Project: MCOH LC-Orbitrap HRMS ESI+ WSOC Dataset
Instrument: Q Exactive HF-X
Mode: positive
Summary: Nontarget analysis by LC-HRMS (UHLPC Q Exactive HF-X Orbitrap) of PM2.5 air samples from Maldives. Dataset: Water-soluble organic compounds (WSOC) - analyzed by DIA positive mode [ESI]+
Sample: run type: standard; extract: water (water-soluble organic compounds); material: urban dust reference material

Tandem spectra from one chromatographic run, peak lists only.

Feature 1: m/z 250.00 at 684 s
{53.039[35]; 55.055[24]; 59.049[35]; 59.061[29]; 65.039[57]; 67.054[22]; 77.041[48]; 79.059[43]; 81.077[22]; 89.045[31]; 91.059[100]; 95.053[41]; 103.057[29]; 105.046[25]; 105.071[25]; 106.066[22]; 115.054[88]; 128.062[59]; 152.062[27]; 162.128[23]; 167.118[31]; 190.123[47]}

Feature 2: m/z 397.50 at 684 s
{53.039[4]; 55.055[9]; 59.061[100]; 65.039[5]; 67.054[9]; 77.041[6]; 79.059[14]; 81.077[8]; 83.057[4]; 91.059[22]; 93.074[7]; 95.054[6]; 95.090[5]; 103.057[6]; 103.078[5]; 105.071[10]; 115.054[10]; 128.062[7]; 129.070[5]; 141.070[4]; 152.062[4]; 165.070[6]}

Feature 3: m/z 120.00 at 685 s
{50.016[29]; 51.023[37]; 53.039[32]; 55.055[43]; 60.045[22]; 63.023[22]; 65.039[44]; 67.054[45]; 77.041[19]; 79.059[58]; 81.077[28]; 91.059[100]; 93.074[26]; 95.053[41]; 96.049[18]; 98.988[73]; 103.057[29]; 105.046[30]; 105.071[36]; 106.066[22]; 108.082[27]; 110.060[20]}

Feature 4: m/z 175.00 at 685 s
{51.023[48]; 53.039[36]; 55.055[41]; 63.023[38]; 65.039[69]; 77.041[45]; 79.059[44]; 81.077[30]; 83.093[42]; 89.045[43]; 91.059[100]; 93.074[38]; 95.053[40]; 103.057[27]; 105.046[27]; 105.071[59]; 107.087[30]; 115.054[57]; 119.086[31]; 130.065[26]; 147.092[73]; 160.076[31]}

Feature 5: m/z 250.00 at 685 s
{53.039[38]; 55.055[24]; 59.049[29]; 59.061[27]; 65.039[56]; 67.054[25]; 77.041[44]; 79.059[43]; 81.077[22]; 89.045[27]; 91.059[100]; 95.053[42]; 103.057[26]; 105.046[26]; 105.071[24]; 115.054[87]; 128.062[56]; 130.065[21]; 152.062[25]; 162.128[23]; 167.118[34]; 190.123[46]}

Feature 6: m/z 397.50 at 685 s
{53.039[5]; 55.018[4]; 55.055[9]; 59.061[100]; 65.039[5]; 67.054[9]; 69.070[4]; 77.041[6]; 79.059[14]; 81.077[8]; 83.057[4]; 91.059[21]; 93.074[6]; 95.054[6]; 95.090[5]; 103.057[5]; 105.071[9]; 115.054[10]; 117.070[4]; 128.062[7]; 129.070[4]; 165.070[5]}

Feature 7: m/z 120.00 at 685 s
{50.015[32]; 51.023[48]; 53.039[35]; 55.055[45]; 60.045[21]; 63.023[24]; 65.039[43]; 67.054[49]; 69.034[17]; 79.059[57]; 81.077[29]; 91.059[100]; 93.074[31]; 95.053[39]; 96.049[17]; 98.988[71]; 103.057[28]; 105.046[28]; 105.071[33]; 106.066[18]; 108.082[29]; 110.060[20]}

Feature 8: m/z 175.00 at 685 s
{51.023[48]; 53.039[37]; 55.055[59]; 63.023[34]; 65.039[66]; 77.041[42]; 79.059[44]; 81.077[28]; 83.093[74]; 89.045[48]; 91.059[100]; 93.074[37]; 95.053[37]; 100.116[38]; 103.057[27]; 105.071[60]; 107.087[27]; 115.054[55]; 119.086[29]; 139.112[29]; 147.092[54]; 160.076[33]}

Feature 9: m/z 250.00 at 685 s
{53.039[37]; 55.055[24]; 59.049[26]; 59.061[30]; 65.039[55]; 67.054[23]; 69.070[21]; 77.041[50]; 79.059[43]; 81.077[23]; 89.045[28]; 91.059[100]; 95.053[41]; 103.057[28]; 105.046[27]; 105.071[26]; 115.054[89]; 128.062[55]; 152.062[24]; 162.128[24]; 167.118[33]; 190.123[47]}

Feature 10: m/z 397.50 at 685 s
{53.039[4]; 55.055[8]; 59.061[100]; 65.039[5]; 67.054[8]; 77.041[6]; 79.059[12]; 81.077[8]; 83.057[4]; 91.059[20]; 93.074[6]; 95.054[6]; 95.090[5]; 103.057[5]; 103.078[4]; 105.071[9]; 115.054[10]; 117.070[4]; 128.062[7]; 129.070[5]; 152.062[4]; 165.070[6]}

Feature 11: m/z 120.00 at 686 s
{50.016[26]; 51.023[40]; 53.039[33]; 55.055[45]; 60.045[23]; 63.023[20]; 65.039[44]; 67.054[45]; 69.034[23]; 79.059[54]; 81.077[28]; 91.059[100]; 93.074[36]; 95.053[37]; 96.049[18]; 98.988[63]; 103.057[25]; 105.046[29]; 105.071[31]; 106.066[16]; 108.082[26]; 110.060[17]}

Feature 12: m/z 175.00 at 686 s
{51.023[35]; 53.039[29]; 55.055[71]; 63.023[25]; 65.039[48]; 77.041[31]; 79.059[32]; 81.077[23]; 83.093[100]; 89.045[32]; 91.059[71]; 93.074[30]; 95.053[29]; 100.115[59]; 105.071[45]; 107.087[20]; 115.054[41]; 119.086[20]; 139.112[28]; 147.092[33]; 160.076[29]; 161.060[22]}
